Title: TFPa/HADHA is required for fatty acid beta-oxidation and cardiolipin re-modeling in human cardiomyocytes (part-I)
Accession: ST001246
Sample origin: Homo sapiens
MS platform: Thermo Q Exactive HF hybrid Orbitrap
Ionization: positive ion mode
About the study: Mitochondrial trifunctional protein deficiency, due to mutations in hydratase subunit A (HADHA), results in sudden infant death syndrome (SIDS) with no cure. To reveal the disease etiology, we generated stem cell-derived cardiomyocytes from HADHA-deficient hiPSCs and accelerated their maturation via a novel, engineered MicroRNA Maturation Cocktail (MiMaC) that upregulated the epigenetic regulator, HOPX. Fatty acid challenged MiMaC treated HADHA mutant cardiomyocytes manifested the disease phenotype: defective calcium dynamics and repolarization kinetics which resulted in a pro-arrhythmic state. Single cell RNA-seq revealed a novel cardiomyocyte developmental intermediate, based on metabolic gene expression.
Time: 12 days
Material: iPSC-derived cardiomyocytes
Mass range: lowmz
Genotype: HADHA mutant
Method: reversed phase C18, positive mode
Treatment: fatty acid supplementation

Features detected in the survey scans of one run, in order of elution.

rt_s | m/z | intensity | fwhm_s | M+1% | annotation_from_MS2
640 | 908.807 | 4.5e6 | 5 | 62 |
640 | 914.817 | 3.8e6 | 5 | 54 |
641 | 882.794 | 7.2e6 | 4 | 69 |
641 | 894.848 | 3.7e6 | 4 | 61 |
642 | 824.770 | 6.7e7 | 4 | 55 |
642 | 920.863 | 1.7e7 | 6 | 64 |
642 | 855.741 | 7.7e6 | 5 | 48 |
642 | 934.877 | 4.4e6 | 6 | 77 |
643 | 850.786 | 3.4e8 | 5 | 61 |
643 | 1004.863 | 1.1e7 | 8 | 68 | TG 62:8, C65H110O6 [M+NH4]+
643 | 577.518 | 4.8e6 | 5 | 51 | C37H69O4+
643 | 212.692 | 3.7e6 | 5 | 16 |
643 | 960.894 | 6.3e6 | 6 | - |
643 | 668.634 | 4.0e6 | 4 | 44 |
644 | 876.801 | 5.6e8 | 5 | 62 | TG 52:2, C55H102O6 [M+NH4]+
644 | 946.879 | 2.4e7 | 6 | 65 |
644 | 369.351 | 2.1e7 | 5 | 35 | C27H45+
644 | 219.196 | 5.7e6 | 5 | 21 |
644 | 219.447 | 3.5e6 | 5 | - |
644 | 219.203 | 3.4e6 | 5 | 18 |
644 | 881.756 | 1.1e7 | 6 | - |
644 | 961.898 | 4.5e6 | 6 | 34 |
645 | 902.817 | 3.6e8 | 6 | 64 | TG 54:3, C57H104O6 [M+NH4]+
645 | 882.757 | 6.2e6 | 6 | 34 |
645 | 948.885 | 5.3e6 | 6 | 25 |
646 | 972.895 | 1.5e7 | 6 | 65 |
646 | 907.771 | 1.1e7 | 8 | - | C57H104NaO6+
646 | 225.700 | 3.7e6 | 6 | 18 |
646 | 986.909 | 4.2e6 | 8 | 73 |
647 | 908.773 | 5.5e6 | 8 | - |
648 | 149.023 | 2.5e7 | 3 | - | C8H5O3+
648 | 884.806 | 3.5e6 | 6 | 65 |
652 | 149.023 | 2.6e7 | 4 | - | C8H5O3+
653 | 928.832 | 1.1e8 | 10 | 68 | TG 56:4, C59H106O6 [M+NH4]+
653 | 998.911 | 6.3e6 | 8 | - |
653 | 933.788 | 8.3e6 | 8 | 60 | C59H106NaO6+
654 | 869.833 | 9.1e6 | 4 | 59 |
654 | 999.914 | 4.3e6 | 8 | - |
655 | 954.848 | 8.6e7 | 7 | 66 | TG 58:5, C61H108O6 [M+NH4]+
655 | 860.806 | 5.6e6 | 5 | 60 | C55H102O5 [M+NH4]+
655 | 834.791 | 4.5e6 | 6 | 62 | C53H100O5 [M+NH4]+
655 | 864.801 | 4.5e6 | 4 | 62 | TG 51:1, C54H102O6 [M+NH4]+
655 | 1024.926 | 4.3e6 | 7 | 70 |
655 | 890.817 | 4.3e6 | 6 | 57 | TG 53:2, C56H104O6 [M+NH4]+
656 | 149.023 | 2.9e7 | 5 | - | C8H5O3+
656 | 980.863 | 2.1e7 | 9 | 74 | TG 60:6, C63H110O6 [M+NH4]+
656 | 959.803 | 6.8e6 | 8 | 68 | C61H108NaO6+
658 | 910.822 | 5.4e6 | 5 | - | C59H104O5 [M+NH4]+
659 | 911.825 | 3.6e6 | 5 | - |
661 | 149.023 | 3.5e7 | 3 | - | C8H5O3+
662 | 1007.882 | 6.7e6 | 10 | 38 |
662 | 301.141 | 3.6e6 | 5 | 17 |
662 | 163.133 | 3.5e6 | 48 | - |
663 | 1006.879 | 8.6e6 | 9 | - | TG 62:7, C65H112O6 [M+NH4]+
665 | 141.000 | 3.6e6 | 62 | - |
666 | 878.817 | 2.7e8 | 4 | 61 | TG 52:1, C55H104O6 [M+NH4]+
666 | 852.801 | 7.2e7 | 4 | 57 |
666 | 912.837 | 6.5e6 | 6 | 63 | C59H106O5 [M+NH4]+
666 | 962.909 | 5.9e6 | 5 | - |
666 | 922.879 | 4.8e6 | 5 | 60 |
666 | 886.821 | 3.9e6 | 12 | - |
668 | 904.833 | 2.8e8 | 5 | 65 | TG 54:2, C57H106O6 [M+NH4]+
668 | 930.848 | 7.8e7 | 7 | 70 |
668 | 948.895 | 1.6e7 | 4 | 65 |
668 | 974.910 | 1.6e7 | 4 | 69 |
668 | 1000.927 | 4.0e6 | 6 | 65 |
668 | 909.788 | 7.7e6 | 7 | 60 | C57H106O6 [M+Na]+
668 | 883.772 | 6.2e6 | 7 | 56 | C55H104O6 [M+Na]+
668 | 988.926 | 4.4e6 | 6 | 63 |
670 | 149.023 | 2.6e7 | 2 | - | C8H5O3+
670 | 131.162 | 3.4e6 | 3 | - |
671 | 935.804 | 4.8e6 | 7 | 58 |
671 | 860.806 | 4.7e6 | 6 | 61 |
671 | 834.791 | 3.6e6 | 5 | 68 |
673 | 149.023 | 3.1e7 | 4 | - | C8H5O3+
673 | 369.351 | 9.9e6 | 4 | 34 | C27H45+
673 | 367.336 | 8.8e6 | 4 | 30 |
674 | 984.886 | 4.5e6 | 8 | - |
674 | 131.162 | 3.3e6 | 7 | - |
676 | 982.879 | 1.5e7 | 9 | 71 | TG 60:5, C63H112O6 [M+NH4]+
676 | 563.540 | 4.2e6 | 5 | 41 |
676 | 956.864 | 4.2e7 | 6 | 67 | TG 58:4, C61H110O6 [M+NH4]+
676 | 862.822 | 2.0e7 | 5 | 63 | C55H104O5 [M+NH4]+
676 | 836.806 | 1.5e7 | 5 | 60 | C53H102O5 [M+NH4]+
676 | 961.819 | 4.3e6 | 9 | 71 |
678 | 1008.895 | 4.3e6 | 10 | - | TG 62:6, C65H114O6 [M+NH4]+
678 | 149.023 | 3.6e7 | 8 | - | C8H5O3+
682 | 131.162 | 3.5e6 | 14 | - |
683 | 301.141 | 8.1e6 | 8 | 18 |
687 | 914.853 | 3.9e6 | 8 | 65 |
687 | 937.819 | 3.7e6 | 7 | - |
689 | 906.848 | 7.0e7 | 5 | 63 | TG 54:1, C57H108O6 [M+NH4]+
689 | 932.864 | 4.2e7 | 5 | 66 | TG 56:2, C59H110O6 [M+NH4]+
689 | 880.833 | 3.2e7 | 5 | 67 | TG 52:0, C55H106O6 [M+NH4]+
689 | 958.879 | 1.8e7 | 5 | 70 | TG 58:3, C61H112O6 [M+NH4]+
689 | 911.803 | 6.1e6 | 6 | 64 |
689 | 976.926 | 4.3e6 | 5 | 64 |
694 | 984.895 | 7.7e6 | 9 | 77 | TG 60:4, C63H114O6 [M+NH4]+
694 | 149.023 | 4.4e7 | 10 | 8 | C8H5O3+
696 | 369.352 | 1.0e9 | 4 | 30 | C27H45+
696 | 724.697 | 3.1e8 | 5 | 55 | CE 22:1, C49H86O2 [M+NH4]+
696 | 149.023 | 4.3e7 | 4 | - | C8H5O3+
696 | 729.652 | 2.1e7 | 6 | 56 |
696 | 1076.014 | 1.1e7 | 5 | 89 |
696 | 243.211 | 6.1e6 | 4 | 19 | C18H27+
696 | 161.132 | 6.0e6 | 5 | 17 | C12H17+
696 | 1010.911 | 5.1e6 | 8 | 79 | TG 62:5, C65H116O6 [M+NH4]+
696 | 147.117 | 4.7e6 | 4 | - |
696 | 135.117 | 4.1e6 | 4 | 11 |
696 | 175.148 | 4.0e6 | 4 | 12 |
698 | 141.000 | 3.7e6 | 39 | - |
699 | 864.838 | 2.2e7 | 5 | 63 | C55H106O5 [M+NH4]+
699 | 838.822 | 8.0e6 | 5 | 62 | C53H104O5 [M+NH4]+
699 | 890.853 | 4.8e6 | 6 | 72 | C57H112NO5+
699 | 565.555 | 4.6e6 | 5 | 40 |
699 | 591.571 | 4.3e6 | 5 | 42 |
703 | 301.141 | 1.1e7 | 28 | 18 |
703 | 150.027 | 3.4e6 | 3 | - |
705 | 150.027 | 3.7e6 | 6 | - |
707 | 960.895 | 1.1e7 | 4 | 69 | TG 58:2, C61H114O6 [M+NH4]+
707 | 934.880 | 8.9e6 | 4 | 67 |
707 | 986.911 | 7.2e6 | 4 | 73 | TG 60:3, C63H116O6 [M+NH4]+
708 | 908.864 | 7.4e6 | 4 | 62 | TG 54:0, C57H110O6 [M+NH4]+
713 | 149.023 | 4.4e7 | 16 | 9 | C8H5O3+
713 | 131.162 | 3.9e6 | 16 | - |
714 | 866.854 | 3.5e6 | 3 | 65 | C55H112NO5+
716 | 369.351 | 4.4e6 | 4 | 29 | C27H45+
718 | 988.926 | 6.9e6 | 4 | 72 | TG 60:2, C63H118O6 [M+NH4]+
718 | 1014.941 | 3.6e6 | 3 | 67 | TG 62:3, C65H120O6 [M+NH4]+
718 | 962.911 | 4.6e6 | 4 | - | TG 58:1, C61H116O6 [M+NH4]+
720 | 150.027 | 4.2e6 | 3 | - |
721 | 149.023 | 4.9e7 | 5 | - | C8H5O3+
728 | 149.023 | 6.0e7 | 6 | 9 | C8H5O3+
728 | 141.000 | 3.9e6 | 19 | 7 |
732 | 150.027 | 5.0e6 | 2 | - |
734 | 478.389 | 8.0e6 | 57 | 30 | C29H52NO4+
735 | 279.159 | 1.0e8 | 61 | 18 |
735 | 149.023 | 6.2e7 | 9 | - | C8H5O3+
735 | 205.086 | 1.9e7 | 62 | - | C12H13O3+
735 | 391.284 | 1.8e7 | 58 | 30 |
735 | 366.264 | 1.7e7 | 50 | 23 | C21H36NO4+
741 | 150.027 | 4.6e6 | 3 | - |
741 | 369.351 | 5.8e7 | 3 | 31 | C27H45+
741 | 1045.005 | 1.6e7 | 3 | 79 |
741 | 1027.978 | 4.1e6 | 2 | 82 |
741 | 1115.083 | 3.6e6 | 3 | 87 |
744 | 149.023 | 5.7e7 | 3 | - | C8H5O3+
746 | 141.000 | 3.6e6 | 7 | - |
749 | 149.023 | 5.8e7 | 8 | 9 | C8H5O3+
753 | 141.000 | 3.4e6 | 11 | - |
755 | 209.081 | 4.8e6 | 32 | 12 |
755 | 191.070 | 3.9e6 | 32 | 12 | C11H11O3+
757 | 149.023 | 6.1e7 | 5 | 8 | C8H5O3+
758 | 380.279 | 6.9e6 | 53 | 26 | C22H38NO4+
761 | 130.159 | 6.1e7 | 64 | 9 | C8H20N+
761 | 228.105 | 3.5e6 | 25 | - | C11H18NO2S+
762 | 301.141 | 1.2e7 | 13 | 18 |
762 | 226.951 | 5.5e6 | 2 | 3 |
763 | 186.058 | 2.9e7 | 3 | 7 |
